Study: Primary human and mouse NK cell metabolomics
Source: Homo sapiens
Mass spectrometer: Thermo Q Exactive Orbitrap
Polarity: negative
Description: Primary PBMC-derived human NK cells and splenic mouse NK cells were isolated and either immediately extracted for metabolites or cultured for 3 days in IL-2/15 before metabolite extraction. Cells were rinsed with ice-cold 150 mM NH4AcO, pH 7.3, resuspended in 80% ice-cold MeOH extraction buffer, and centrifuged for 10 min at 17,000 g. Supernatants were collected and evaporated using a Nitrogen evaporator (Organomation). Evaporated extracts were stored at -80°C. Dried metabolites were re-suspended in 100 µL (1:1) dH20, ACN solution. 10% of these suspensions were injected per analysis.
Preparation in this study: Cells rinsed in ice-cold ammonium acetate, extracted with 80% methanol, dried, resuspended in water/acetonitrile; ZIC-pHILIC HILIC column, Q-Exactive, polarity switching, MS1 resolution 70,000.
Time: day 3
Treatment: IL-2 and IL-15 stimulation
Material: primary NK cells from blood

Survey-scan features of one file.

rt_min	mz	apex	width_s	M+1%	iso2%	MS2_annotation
1.82	480.307	1.4e6	12	26	-
1.82	165.039	3.7e5	12	-	-
1.82	433.233	3.5e5	15	-	-
1.82	608.353	3.4e5	12	-	-
1.82	464.312	2.7e5	12	-	-
1.87	584.353	6.4e6	12	29	-
1.87	409.234	3.8e6	12	22	-
1.87	437.265	1.9e6	12	24	-
1.87	143.106	1.8e6	12	7	-
1.87	582.338	1.5e6	12	-	-
1.87	435.249	1.2e6	12	23	-
1.87	580.322	6.6e5	12	-	-
1.87	452.276	3.1e5	12	-	-
1.87	163.075	2.5e5	12	-	-
1.92	148.951	1.5e7	13	-	-
1.92	556.322	9.3e6	9	28	-
1.92	242.175	3.1e6	13	13	-
1.92	482.252	1.6e6	13	55	-
1.92	347.242	1.1e6	10	-	-
1.92	129.090	8.3e5	10	-	-
1.92	150.947	6.3e5	13	-	-
1.92	965.511	2.6e5	13	56	-
1.98	187.005	3.3e6	10	-	-
1.98	171.101	7.2e5	13	-	-
2.03	115.075	9.0e5	13	-	-
2.03	135.043	8.8e5	13	-	-
2.03	157.085	8.0e5	13	-	-
2.03	129.054	5.4e5	16	-	-
2.03	165.054	3.1e5	13	9	-
2.03	197.806	2.7e5	16	-	-
2.03	143.070	2.2e5	36	-	-
2.09	199.005	4.0e5	23	-	-
2.09	116.927	3.5e5	155	-	-
2.14	171.010	1.1e6	20	7	4
2.14	169.096	6.9e5	36	8	-
2.19	172.990	9.1e5	13	-	-
2.19	138.018	2.6e5	13	-	-
2.25	91.020	4.5e5	16	3	-
2.36	371.057	7.5e5	19	20	3
2.36	170.995	3.0e5	178	-	-
2.47	353.047	1.6e7	16	20	4
2.47	375.028	5.7e5	16	19	4
2.47	121.028	5.2e5	36	7	-
2.47	188.985	3.8e5	10	-	-
2.63	121.039	2.5e5	17	-	-
2.68	114.935	4.5e5	13	-	-
2.68	123.900	3.2e5	17	-	-
2.68	132.866	3.2e5	13	-	-
2.68	169.832	3.1e5	13	-	-
2.68	167.835	2.3e5	13	-	-
2.68	134.863	2.2e5	13	-	-
2.96	168.065	2.5e6	16	8	-
2.96	150.054	9.8e5	16	7	-
2.96	137.034	2.2e5	33	7	-
3.02	233.011	3.2e5	16	9	-
3.07	133.990	9.7e5	23	3	4
3.07	83.023	3.2e5	23	4	-
3.40	277.016	7.5e5	10	-	-
3.40	212.001	2.6e5	13	-	-
3.51	198.087	1.1e6	30	8	1
3.51	87.007	6.2e5	33	3	-
3.51	220.069	2.7e5	30	8	-
3.62	94.979	8.9e5	20	-	-
3.67	110.974	3.7e5	22	-	-
3.84	218.102	2.7e6	62	9	1
3.84	94.979	9.0e5	60	-	-
3.84	89.023	7.2e5	9	-	-
4.00	166.016	1.8e6	43	4	4
4.00	190.035	6.2e5	36	8	-
4.00	351.130	3.0e5	23	19	-
4.06	164.070	1.5e7	23	9	-
4.06	147.043	1.2e6	23	9	-
4.11	128.034	4.6e5	10	-	-
4.11	82.953	3.0e5	20	-	-
4.23	135.029	3.6e6	24	5	-
4.23	157.011	3.1e5	20	7	-
4.28	292.139	3.5e5	30	14	-
4.28	202.107	2.6e5	34	12	-
4.50	128.028	2.3e5	20	-	-
4.50	185.992	2.3e5	33	-	-
4.56	130.085	2.8e7	40	0	-
4.56	89.023	1.1e7	50	3	1
4.56	131.089	1.8e6	40	2	-
4.61	187.040	1.1e6	13	-	-
4.61	186.044	2.3e5	13	-	-
4.72	128.029	2.9e5	26	-	-
4.78	150.015	9.8e5	49	5	-
4.78	317.077	2.5e5	36	-	-
4.83	301.040	2.9e5	36	10	-
4.83	231.097	2.8e5	20	9	-
4.83	190.008	2.4e5	40	6	-
5.00	213.011	1.6e6	19	5	-
5.05	148.042	9.3e5	23	5	-
5.05	146.964	4.5e5	16	-	-
5.10	128.033	3.1e8	13	6	1
5.10	279.058	6.0e6	29	11	1
5.10	203.081	4.9e6	16	12	-
5.10	237.090	1.1e6	10	-	-
5.10	111.018	1.1e6	9	-	-
5.10	129.031	1.0e6	13	6	-
5.10	339.121	1.0e6	39	12	-
5.10	152.000	9.2e5	10	-	-
5.10	116.070	8.9e5	13	-	-
5.10	430.081	7.7e5	19	21	-
5.10	278.123	5.5e5	13	-	-
5.10	155.008	5.1e5	9	-	-
5.10	173.007	4.5e5	19	9	-
5.10	187.071	4.4e5	9	-	-
5.10	227.959	4.1e5	13	-	-
5.10	242.113	4.0e5	13	-	-
5.10	142.997	3.9e5	23	-	-
5.10	188.091	3.7e5	13	-	-
5.10	408.087	3.7e5	10	32	-
5.10	302.050	3.2e5	23	-	-
5.10	327.129	2.6e5	9	-	-
5.10	151.024	2.6e5	26	-	-
5.10	196.059	2.5e5	13	-	-
5.10	320.060	2.4e5	23	-	-
5.16	94.979	8.4e5	13	-	-
5.16	146.044	5.7e5	13	-	-
5.16	119.033	2.9e5	13	-	-
5.16	98.023	2.3e5	16	-	-
5.21	126.903	6.5e5	10	-	-
5.21	256.092	4.1e5	13	-	-
5.27	163.059	2.2e5	16	-	-
5.37	170.995	1.0e6	16	3	20
5.37	259.128	2.4e5	23	11	-
5.43	116.070	6.1e6	10	7	1
5.48	151.024	1.9e6	16	5	2
5.48	248.076	9.0e5	20	9	1
5.48	172.956	2.7e5	68	-	-
5.54	173.055	2.5e5	16	6	-
5.59	152.994	2.8e5	16	-	-
5.81	114.054	4.2e6	19	5	-
5.81	105.018	2.5e5	16	-	-
5.91	180.065	2.1e7	16	10	-
5.91	383.120	4.4e6	16	20	3	Tyrosine, C9H11NO3 [2M+Na-2H]-
5.91	94.979	1.2e6	58	-	-
5.91	200.022	7.4e5	16	-	-
5.91	354.030	5.4e5	16	11	6
5.91	216.097	4.9e5	16	8	-
5.91	238.024	4.8e5	16	9	35
5.91	163.038	4.5e5	16	9	-
5.91	342.117	3.0e5	16	18	-
5.91	586.176	2.9e5	16	-	-
5.91	116.927	2.5e5	75	-	-
5.91	265.043	2.2e5	16	10	-
5.97	391.152	1.4e6	16	17	4
5.97	202.047	1.3e6	22	9	-
5.97	242.042	5.2e5	16	6	-
5.97	405.102	4.9e5	16	21	-
5.97	594.207	2.8e5	16	29	-
5.97	399.094	2.5e5	16	21	-
6.02	170.995	5.0e6	13	3	4
6.18	367.103	2.2e5	16	15	-
6.24	344.100	2.2e5	13	-	-
6.29	164.037	4.0e6	17	-	-
6.29	351.064	4.8e5	10	10	-
6.29	290.087	3.1e5	20	12	-
6.29	186.019	2.4e5	17	-	-
6.35	167.019	3.4e6	10	-	-
6.35	111.018	3.3e5	20	4	-
6.35	287.051	3.0e5	20	-	-
6.40	80.915	2.7e5	16	-	-
6.40	78.917	2.4e5	16	-	-
6.45	335.048	7.0e5	13	-	-
6.45	226.995	6.0e5	25	7	34
6.45	191.054	3.6e5	13	-	-
6.51	135.028	3.4e7	13	5	1
6.51	167.019	2.4e7	13	5	-
6.51	165.039	5.3e6	16	5	1
6.51	245.042	3.0e6	16	6	2
6.51	325.093	8.0e5	13	-	-
6.51	322.093	7.5e5	13	-	-
6.51	75.007	6.6e5	13	-	-
6.51	378.150	3.7e5	26	16	-
6.51	168.017	3.0e5	13	-	-
6.51	248.076	2.6e5	22	-	-
6.51	170.831	2.6e5	29	-	-
6.51	324.097	2.4e5	9	-	-
6.51	323.077	2.4e5	26	-	-
6.51	173.080	2.3e5	16	-	-
6.51	136.890	2.2e5	29	-	-
6.51	173.007	2.2e5	29	-	-
6.56	217.047	4.1e6	12	6	31
6.56	181.070	1.9e6	19	5	-
6.56	239.002	1.3e6	12	-	-
6.56	285.044	7.7e5	12	4	-
6.56	207.066	3.4e5	12	-	-
6.56	238.006	2.9e5	10	-	-
6.61	214.047	5.5e6	13	6	34
6.61	130.887	1.8e6	13	10	38
6.61	128.890	1.5e6	13	-	-
6.61	280.102	1.2e6	13	10	-
6.61	178.070	1.1e6	16	8	-
6.61	208.933	7.4e5	16	-	-
6.61	89.023	7.1e5	19	-	-
6.61	258.920	6.3e5	9	-	-
6.61	198.953	6.0e5	13	-	-
6.61	190.070	5.1e5	13	-	-
6.61	163.838	4.6e5	16	-	-
6.61	165.836	4.2e5	19	-	-
6.61	318.021	4.2e5	13	-	-
6.61	312.907	4.0e5	9	-	-
6.61	144.868	4.0e5	16	-	-
6.61	316.079	3.7e5	16	13	35
6.61	232.923	3.4e5	16	-	-
6.61	376.099	3.3e5	19	14	36
6.61	162.841	3.3e5	13	-	-
6.61	268.799	3.1e5	16	-	-
6.61	276.930	3.1e5	9	-	-
6.61	164.838	3.1e5	13	-	-
6.61	330.917	3.1e5	9	-	-
6.61	210.930	2.9e5	16	-	-
6.61	365.135	2.6e5	13	-	-
6.66	128.034	3.5e6	19	6	-
6.66	129.018	2.7e6	13	5	-
6.66	92.926	1.5e6	16	-	-
6.66	246.056	1.3e6	19	8	35
6.66	283.028	1.1e6	13	5	-
6.66	94.923	1.1e6	16	-	-
6.66	319.005	1.0e6	13	-	-
6.66	196.063	7.0e5	22	7	-
6.66	191.018	6.3e5	22	8	-
6.66	222.060	5.6e5	16	-	-
6.66	96.968	5.2e5	16	-	-
6.66	258.037	4.5e5	16	-	-
6.66	146.865	4.2e5	16	-	-
6.66	321.002	3.8e5	13	-	-
6.66	145.060	3.1e5	13	-	-
6.66	282.032	2.8e5	13	-	-
6.66	275.052	2.8e5	16	-	-
6.66	96.920	2.3e5	19	-	-
6.66	270.797	2.2e5	16	-	-
6.72	215.031	6.7e7	12	7	34
6.72	290.087	3.1e5	19	-	-
6.72	379.067	2.4e5	12	-	-
6.77	293.009	2.6e5	16	-	-
6.82	306.098	6.3e5	12	-	-
6.82	74.023	4.0e5	15	-	-
6.82	200.052	3.7e5	9	-	-
6.82	72.007	2.9e5	15	-	-
6.87	118.049	2.4e7	12	4	-
6.87	298.113	5.4e6	12	-	-
6.87	89.023	3.1e6	15	-	-
6.87	71.012	1.5e6	12	-	-
6.87	366.119	1.2e6	25	-	-
6.87	250.092	1.2e6	19	9	-
6.87	160.060	8.4e5	16	5	-
6.87	87.007	6.2e5	15	-	-
6.87	308.097	3.4e5	16	-	-
6.87	365.123	3.3e5	28	-	-
6.93	195.049	2.5e6	13	7	-
6.93	176.042	8.1e5	16	-	-
6.98	154.060	6.4e7	13	7	-
6.98	165.039	1.1e7	13	5	-
6.98	88.039	7.1e6	9	-	-
6.98	353.087	1.2e6	16	10	-
6.98	334.124	8.8e5	16	13	-
6.98	110.071	8.1e5	16	-	-
6.98	137.034	7.7e5	16	-	-
6.98	155.057	5.6e5	16	-	-
6.98	331.112	5.4e5	13	-	-
6.98	288.119	4.4e5	19	-	-
6.98	136.050	3.9e5	16	-	-
6.98	366.047	3.2e5	13	-	-
6.98	352.091	2.9e5	13	-	-
6.98	365.049	2.8e5	16	-	-
6.98	116.927	2.7e5	34	-	-
7.03	367.103	3.6e7	31	13	3
7.03	124.005	1.1e7	19	-	-
7.03	366.107	8.9e6	31	-	-
7.03	547.165	4.0e6	22	21	6
7.03	546.168	1.1e6	22	-	-
7.03	169.096	7.7e5	25	7	-
7.03	154.053	4.0e5	13	-	-
7.03	139.005	2.8e5	34	-	-
7.03	316.114	2.4e5	19	-	-
7.03	154.066	2.2e5	13	-	-
7.03	349.160	2.2e5	19	-	-
7.08	179.054	8.8e6	22	6	1
7.08	113.023	6.4e6	25	5	-
7.08	89.023	4.4e6	16	3	-
7.08	307.113	3.6e6	18	11	-
7.08	171.005	3.4e6	18	4	-
7.08	71.012	2.1e6	16	4	-
7.08	85.028	2.1e6	28	5	-
7.08	242.078	1.7e6	16	7	-
7.08	143.033	1.5e6	25	7	-
7.08	217.081	1.5e6	18	8	-
7.08	119.033	1.4e6	25	-	-
7.08	268.102	9.8e5	13	-	-
7.08	87.007	9.1e5	19	3	-
7.08	256.094	9.1e5	18	8	-
7.08	359.117	7.5e5	19	13	-
7.08	197.020	6.6e5	18	-	-
7.08	318.094	6.5e5	18	-	-
7.08	328.115	6.3e5	16	-	-
7.08	95.012	5.5e5	28	5	-
7.08	88.041	3.9e5	19	-	-
7.08	83.012	3.2e5	25	-	-
7.08	125.022	3.1e5	28	-	-
7.08	88.041	3.1e5	22	-	-
7.08	149.044	3.1e5	25	-	-
7.08	299.028	3.0e5	13	-	-
7.14	88.039	5.4e7	16	3	-
7.14	161.044	3.6e6	28	7	-
7.14	124.002	2.0e6	15	-	-
7.14	304.069	1.8e6	15	7	-
7.14	381.108	1.5e6	15	-	-
7.14	94.979	1.4e6	47	-	-
7.14	131.033	1.1e6	25	8	-
7.19	124.006	2.9e8	12	2	5
7.19	432.127	3.1e6	15	14	-
7.19	101.023	2.9e6	22	-	-
7.19	79.955	2.2e6	12	-	-
7.19	125.005	1.8e6	15	-	-
7.19	249.020	1.6e6	12	-	-
7.19	125.003	7.2e5	15	-	-
7.19	106.979	5.3e5	18	-	-
7.19	492.117	4.4e5	15	-	-
7.19	88.042	2.3e5	15	-	-
7.23	271.002	3.1e6	19	3	8
7.23	495.161	5.9e5	15	16	-
7.23	555.151	3.7e5	19	20	-
7.23	554.154	2.3e5	15	-	-
7.29	325.123	4.9e6	12	12	-
7.29	109.039	1.2e6	9	7	-
7.29	79.956	9.2e5	15	-	-
7.29	286.103	6.6e5	18	13	-
7.29	281.026	4.9e5	15	-	-
7.29	335.093	4.8e5	22	10	-
7.29	242.113	4.4e5	18	-	-
7.29	383.098	3.6e5	15	-	-
7.29	417.998	2.8e5	12	-	-
7.29	145.051	2.5e5	16	-	-
7.29	439.052	2.4e5	12	-	-
7.29	457.126	2.2e5	9	-	-
7.34	292.057	2.2e6	15	8	5
7.34	145.054	1.6e6	19	-	-
7.34	145.066	1.5e6	19	-	-
7.34	101.070	1.2e6	12	6	-
7.34	145.065	1.0e6	19	-	-
7.34	458.123	7.0e5	12	-	-
7.34	145.068	4.6e5	19	-	-
7.34	460.107	3.8e5	12	-	-
7.39	145.060	2.1e8	16	6	1
7.39	127.050	2.9e7	19	5	1
7.39	128.034	1.6e7	19	5	1
7.39	125.034	2.8e6	19	5	-
7.39	146.057	1.5e6	19	5	-
7.39	109.039	1.4e6	13	6	-
7.39	107.023	6.3e5	19	-	-
7.39	459.167	4.5e5	16	30	-
7.39	97.039	3.3e5	19	-	-
7.39	333.109	3.1e5	16	-	-
7.44	313.111	7.1e6	19	11	1
7.44	167.042	1.7e6	26	4	-
7.44	481.161	8.6e5	13	17	5
7.44	165.017	7.1e5	16	-	-
7.44	356.147	6.7e5	19	11	-
7.44	98.023	5.9e5	22	6	-
7.44	291.129	3.9e5	16	-	-
7.44	145.069	3.4e5	19	-	-
7.44	82.028	3.0e5	26	-	-
7.44	475.144	2.5e5	16	-	-
7.50	286.059	2.0e6	36	8	-	C8H16NO8S-
7.50	131.044	1.6e6	20	5	-
7.50	514.103	8.2e5	16	15	-
7.50	121.028	6.3e5	19	9	-
7.50	487.175	5.6e5	16	19	-
7.50	113.034	5.0e5	16	-	-
7.50	486.191	4.1e5	16	17	-
7.50	682.154	2.7e5	13	-	-
7.50	114.018	2.3e5	23	-	-
7.50	203.019	2.3e5	16	-	-
7.55	346.054	1.3e7	16	10	1
7.55	340.123	4.0e5	23	13	-
7.55	299.096	3.2e5	13	-	-
7.55	341.107	2.3e5	19	-	-
7.61	540.050	6.5e5	20	18	-
7.61	662.098	6.1e5	20	26	6
7.61	368.035	4.2e5	13	-	-
7.61	376.099	3.3e5	23	-	-
7.66	94.979	1.4e6	16	-	-
7.66	272.086	2.5e5	22	-	-
7.72	104.034	4.1e6	16	3	-
7.72	231.058	4.1e5	10	-	-
7.77	225.098	1.9e6	16	9	-
7.77	74.023	5.5e5	13	-	-
7.77	291.099	2.3e5	13	-	-
7.82	102.054	8.4e6	10	-	-
7.82	274.103	9.4e5	16	9	-
7.82	286.103	7.7e5	13	13	-
7.82	365.135	6.0e5	16	13	-
7.82	242.113	2.6e5	13	-	-
7.88	214.047	7.3e6	16	5	1
7.88	306.075	3.7e6	16	11	4
7.88	383.081	7.2e5	13	11	-
7.88	188.055	7.2e5	13	6	-
